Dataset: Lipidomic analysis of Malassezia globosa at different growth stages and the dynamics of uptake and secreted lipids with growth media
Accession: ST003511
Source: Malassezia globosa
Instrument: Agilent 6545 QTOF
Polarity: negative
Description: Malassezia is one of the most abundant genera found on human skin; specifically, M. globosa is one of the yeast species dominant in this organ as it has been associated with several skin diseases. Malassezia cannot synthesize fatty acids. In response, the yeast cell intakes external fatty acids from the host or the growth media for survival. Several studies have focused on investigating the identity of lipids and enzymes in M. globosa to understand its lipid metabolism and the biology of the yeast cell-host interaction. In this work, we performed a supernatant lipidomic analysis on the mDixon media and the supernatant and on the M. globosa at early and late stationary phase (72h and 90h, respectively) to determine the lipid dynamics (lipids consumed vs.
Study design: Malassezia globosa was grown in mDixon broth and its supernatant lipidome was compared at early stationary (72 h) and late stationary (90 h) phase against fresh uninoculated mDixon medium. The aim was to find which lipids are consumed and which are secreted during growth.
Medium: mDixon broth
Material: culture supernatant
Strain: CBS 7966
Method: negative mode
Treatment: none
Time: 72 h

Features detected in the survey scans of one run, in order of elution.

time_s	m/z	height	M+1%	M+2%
580	193.012	1.0e3	-	-
580	221.025	1.3e3	-	-
580	104.001	9.2e2	-	-
580	230.015	1.1e3	-	-
581	249.021	2.0e3	-	-
581	165.041	9.7e2	-	-
581	218.031	1.5e3	-	-
582	206.015	1.0e3	-	-
582	239.060	9.3e2	-	-
584	161.004	1.2e3	-	-
584	109.041	1.1e3	-	-
584	223.029	1.1e3	-	-
585	714.561	1.6e3	-	-
585	218.014	9.1e2	-	-
585	263.036	1.2e3	-	-
586	115.920	2.0e3	-	-
586	531.315	1.1e3	-	-
586	231.012	9.3e2	-	-
587	165.041	9.6e2	-	-
587	112.007	1.7e3	-	-
587	125.899	1.4e3	-	-
588	104.997	1.5e3	-	-
589	156.014	1.4e3	-	-
589	193.011	1.0e3	-	-
589	160.009	1.1e3	-	-
590	245.028	1.1e3	-	-
591	326.187	1.0e3	-	-
591	190.019	1.4e3	-	-
593	132.014	1.5e3	-	-
593	174.024	1.6e3	-	-
594	531.317	1.6e3	-	-
594	143.901	1.7e3	-	-
594	219.049	9.3e2	-	-
595	103.002	1.5e3	-	-
595	773.540	1.2e3	-	-
595	749.533	2.2e3	40	-
595	730.546	2.1e3	50	-
595	800.546	1.6e3	53	47
595	489.315	1.3e3	-	-
595	293.179	1.3e3	-	-
595	558.334	1.0e3	-	-
595	822.514	9.0e2	71	-
596	1374.083	2.1e3	95	53
596	516.324	1.7e3	-	-
596	218.928	1.5e3	-	-
596	132.923	1.4e3	-	-
596	559.330	1.3e3	-	-
596	722.515	1.2e3	47	-
596	771.537	1.0e3	-	-
596	774.549	9.8e2	60	-
596	772.537	2.0e3	-	-
596	513.328	9.1e2	-	-
596	218.031	1.5e3	-	-
597	247.061	1.1e3	-	-
597	461.312	9.6e2	-	-
597	113.003	1.7e3	-	-
597	219.010	9.3e2	-	-
598	451.294	1.1e3	-	-
600	161.004	9.2e2	-	-
600	231.012	1.1e3	-	-
601	217.035	9.9e2	-	-
601	245.029	1.2e3	-	-
602	160.008	1.2e3	-	-
602	174.024	1.9e3	-	-
603	139.007	9.9e2	-	-
603	218.928	1.3e3	-	-
603	230.014	1.1e3	-	-
603	220.028	9.5e2	-	-
604	780.542	1.7e3	-	-
604	756.562	1.0e3	-	-
604	530.320	1.2e3	-	-
605	781.545	1.4e3	-	-
605	775.551	1.2e3	-	-
605	848.531	9.6e2	-	-
605	461.311	1.0e3	-	-
605	148.008	1.2e3	-	-
606	156.014	1.7e3	-	-
607	159.023	9.3e2	-	-
609	113.003	2.0e3	-	-
611	177.002	1.0e3	-	-
611	262.038	1.1e3	-	-
611	105.017	1.8e3	-	-
611	116.026	1.1e3	-	-
612	107.025	1.1e3	-	-
613	191.016	2.0e3	-	-
613	383.355	1.2e3	-	-
614	417.323	1.1e3	-	-
615	146.012	1.6e3	-	-
615	247.061	1.1e3	-	-
615	175.873	9.3e2	-	-
615	231.010	1.2e3	-	-
616	182.988	1.3e3	-	-
617	219.010	1.0e3	-	-
618	147.009	2.1e3	-	-
618	276.018	1.0e3	-	-
618	160.010	9.2e2	-	-
618	255.234	1.2e3	-	-
619	247.024	1.5e3	-	-
619	131.036	1.0e3	-	-
619	231.012	1.0e3	-	-
